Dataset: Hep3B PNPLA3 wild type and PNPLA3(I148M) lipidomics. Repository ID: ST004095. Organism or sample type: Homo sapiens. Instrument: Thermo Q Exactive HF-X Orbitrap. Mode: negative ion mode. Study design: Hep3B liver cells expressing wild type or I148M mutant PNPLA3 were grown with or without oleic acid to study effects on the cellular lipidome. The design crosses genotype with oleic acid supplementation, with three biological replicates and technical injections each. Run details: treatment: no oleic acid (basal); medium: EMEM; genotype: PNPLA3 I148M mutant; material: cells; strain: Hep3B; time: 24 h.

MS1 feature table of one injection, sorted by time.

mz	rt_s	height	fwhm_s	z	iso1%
774.6119	575	1.2e5	13	-	-
233.9301	575	5.5e4	8	-	-
774.1304	575	5.2e4	9	-	-
818.5554	575	5.2e4	7	-	-
828.4799	576	2.6e5	8	1	58
721.5506	576	2.5e5	12	1	60
896.4670	576	1.1e5	10	1	67
778.4633	576	9.4e4	7	-	-
978.4922	576	8.2e4	15	-	-
874.4839	576	8.1e4	7	-	-
715.5114	577	2.2e5	16	-	-
706.4664	577	1.4e5	12	1	48
869.5185	577	1.3e5	6	1	72
780.5184	577	1.2e5	6	1	49
1478.0419	577	1.1e5	14	-	-
812.5445	577	6.9e4	12	1	79
269.2122	577	5.9e4	63	-	-
733.5035	578	2.5e5	9	1	38
960.5187	578	7.2e4	10	-	-
271.2279	578	4.5e4	11	-	-
874.5607	578	3.8e5	15	1	56
736.5849	578	9.3e4	5	-	-
890.4483	578	8.9e4	7	-	-
875.4895	578	8.1e4	5	-	-
1504.0553	578	6.7e4	16	1	107
774.9195	578	6.7e4	10	-	-
730.5032	578	6.2e4	12	-	-
229.1441	578	4.9e4	18	-	-
718.5752	578	4.6e4	6	-	-
779.4676	578	4.3e4	7	-	-
839.5031	578	4.2e4	4	-	-
795.5192	579	2.4e5	9	-	-
892.5317	579	2.1e5	13	-	-
904.4869	579	1.1e5	16	-	-
653.4587	579	9.7e4	9	-	-
902.5104	579	8.2e4	6	-	-
895.5361	579	7.1e4	11	-	-
297.2432	579	5.5e4	18	-	-
264.9343	579	5.1e4	6	-	-
951.2339	580	2.9e5	6	1	75
1554.0735	580	6.9e4	11	-	-
911.5069	581	9.8e4	15	-	-
775.6153	581	8.8e4	16	-	-
765.5283	581	8.1e4	8	-	-
825.5018	581	6.4e4	7	-	-
313.0782	581	6.2e4	5	-	-
774.1428	581	6.1e4	12	-	-
854.4961	582	1.3e5	9	1	67
901.5053	582	1.2e5	8	-	-
893.5358	582	1.0e5	16	-	-
223.0279	582	8.6e4	4	-	-
871.5350	583	9.7e4	4	-	-
972.4747	583	6.0e4	14	-	-
810.5324	584	1.2e5	4	-	-
783.5007	584	7.4e4	10	-	-
242.1758	584	6.1e4	4	-	-
727.5996	585	1.5e5	12	1	53
829.5925	585	1.1e5	29	1	72
872.4668	585	1.0e5	7	-	-
1466.0189	585	8.0e4	3	-	-
1562.0365	585	6.4e4	5	-	-
993.4921	586	2.1e5	6	1	52
1716.0413	586	1.7e5	4	1	100
987.4759	586	1.2e5	8	-	-
816.6068	586	1.1e5	24	-	-
1339.7351	586	9.1e4	8	-	-
793.5026	586	2.2e5	6	1	35
1587.0469	586	1.8e5	5	1	96
573.4160	586	1.7e5	7	1	34
761.5252	586	1.6e5	11	-	-
1595.0170	586	1.3e5	4	1	98
1225.7410	586	1.2e5	8	-	-
737.4564	586	1.1e5	10	-	-
859.5948	586	1.0e5	5	-	-
483.4418	586	9.5e4	18	-	-
233.9300	586	8.9e4	7	-	-
212.9104	586	7.3e4	18	-	-
297.1621	586	6.8e4	43	-	-
1742.0569	587	2.5e5	4	1	71
482.3353	587	7.1e4	5	-	-
214.4250	588	2.4e5	19	-	-
302.8296	588	1.1e5	18	-	-
481.4624	588	7.2e4	13	-	-
900.5757	589	2.8e5	18	1	60
299.9188	589	2.5e5	15	-	-
1621.0316	589	1.8e5	5	1	95
727.6478	589	1.4e5	11	-	-
794.5557	589	1.2e5	15	-	-
743.6339	589	9.0e4	19	-	-
474.2854	589	8.1e4	7	-	-
797.5344	590	3.8e5	24	-	-
1013.4913	590	2.5e5	10	1	54
884.4356	590	1.9e5	8	-	-
732.5213	590	9.0e4	9	-	-
210.8836	590	7.3e4	14	-	-
1226.7481	590	7.2e4	10	-	-
744.5967	590	7.1e4	22	-	-
1613.0632	591	1.8e5	9	1	73
875.9320	591	1.6e5	8	-	-
1572.0824	591	1.4e5	7	1	78
236.1050	591	1.2e5	13	-	-
222.8778	591	1.2e5	15	-	-
220.8894	591	8.8e4	10	-	-
221.1542	591	7.7e4	15	-	-
1617.0198	591	7.2e4	7	-	-
762.5997	592	3.7e5	19	1	55
819.5178	592	2.5e5	11	1	52
859.5850	593	1.8e5	16	1	81
220.8833	593	9.6e4	10	-	-
884.0648	593	8.9e4	5	-	-
1639.0787	593	8.1e4	8	1	136
1790.0508	593	7.3e4	5	1	138
221.1399	593	7.2e4	6	-	-
216.8792	593	6.7e4	7	-	-
221.1346	593	6.6e4	7	-	-
1019.5090	594	3.4e5	10	1	69
425.3997	594	1.4e5	14	-	-
742.6321	594	1.4e5	24	-	-
219.8781	594	7.8e4	8	-	-
935.5487	594	7.6e4	6	-	-
232.9862	594	5.8e4	11	-	-
707.4659	594	5.7e4	8	-	-
482.3355	594	5.3e4	7	-	-
1087.4954	594	1.7e5	5	1	48
891.2367	594	1.5e5	10	-	-
1081.4779	594	1.2e5	8	-	-
876.9188	594	7.9e4	5	-	-
749.6008	594	7.2e4	16	-	-
741.5274	594	7.0e4	16	-	-
285.2070	594	6.8e4	7	-	-
302.8328	594	5.6e4	9	-	-
228.9054	594	4.9e4	9	-	-
816.4361	595	6.8e4	15	-	-
333.0947	595	4.8e4	9	-	-
922.6107	596	1.5e5	13	1	62
839.6182	596	7.5e4	13	-	-
754.4640	597	2.2e5	10	1	40
868.5319	597	1.9e5	15	1	69
872.4682	597	7.9e4	11	-	-
207.0882	597	7.2e4	16	-	-
866.4507	597	6.8e4	5	-	-
756.5184	597	6.7e4	10	-	-
596.4893	597	5.8e4	6	-	-
674.4766	597	4.3e4	10	-	-
836.5445	598	3.8e5	15	1	55
718.4824	598	1.5e5	7	-	-
664.4771	598	1.4e5	5	1	36
787.4748	598	8.1e4	7	-	-
483.4415	598	5.3e4	11	-	-
242.9943	598	4.6e4	5	-	-
930.5007	598	4.4e4	8	-	-
329.0322	599	8.7e4	15	-	-
822.4524	599	8.2e4	14	-	-
527.4670	599	3.9e4	10	-	-
763.5621	600	3.2e5	7	1	56
300.0963	600	1.1e5	6	-	-
739.5231	600	8.2e4	10	-	-
227.0920	600	6.0e4	7	-	-
660.4614	601	7.9e4	13	-	-
927.5231	601	5.7e4	5	-	-
780.4806	602	2.0e5	8	1	57
311.2227	602	4.7e4	9	-	-
717.6112	602	4.4e4	7	-	-
813.4896	602	4.4e4	4	-	-
830.4946	603	1.2e5	6	-	-
676.4923	603	1.1e5	13	1	52
751.5237	603	1.1e5	9	-	-
848.4674	603	9.4e4	9	-	-
1512.0261	603	6.8e4	6	-	-
737.5763	603	6.3e4	20	-	-
862.5606	603	3.7e5	12	-	-
820.5141	603	1.6e5	13	-	-
766.5277	603	1.2e5	22	-	-
817.6902	604	9.1e4	13	-	-
761.4976	604	7.6e4	8	-	-
1297.7587	604	5.1e4	9	-	-
248.9526	604	5.0e4	4	-	-
1110.6917	604	4.5e4	9	-	-
730.5481	605	2.8e5	9	1	46
529.3897	605	8.8e4	9	-	-
1580.0899	605	6.6e4	10	-	-
863.5639	606	1.7e5	12	1	32
961.5232	606	1.3e5	12	1	35
1028.5076	606	1.3e5	10	1	58
824.9680	606	1.2e5	5	1	49
1022.4903	606	9.6e4	12	-	-
908.5061	606	9.2e4	11	-	-
878.5770	606	6.0e4	14	-	-
818.6783	606	5.0e4	6	-	-
769.5028	607	2.9e5	7	1	46
1604.0900	607	2.9e5	8	1	97
759.5655	607	1.4e5	12	1	60
825.4569	607	1.3e5	4	-	-
926.5914	607	9.8e4	13	-	-
206.1415	607	8.6e4	12	-	-
785.5359	607	7.6e4	6	-	-
1589.0605	607	7.0e4	6	-	-
206.3920	607	5.1e4	7	-	-
954.5028	608	1.9e5	12	1	51
845.5200	608	1.5e5	7	1	51
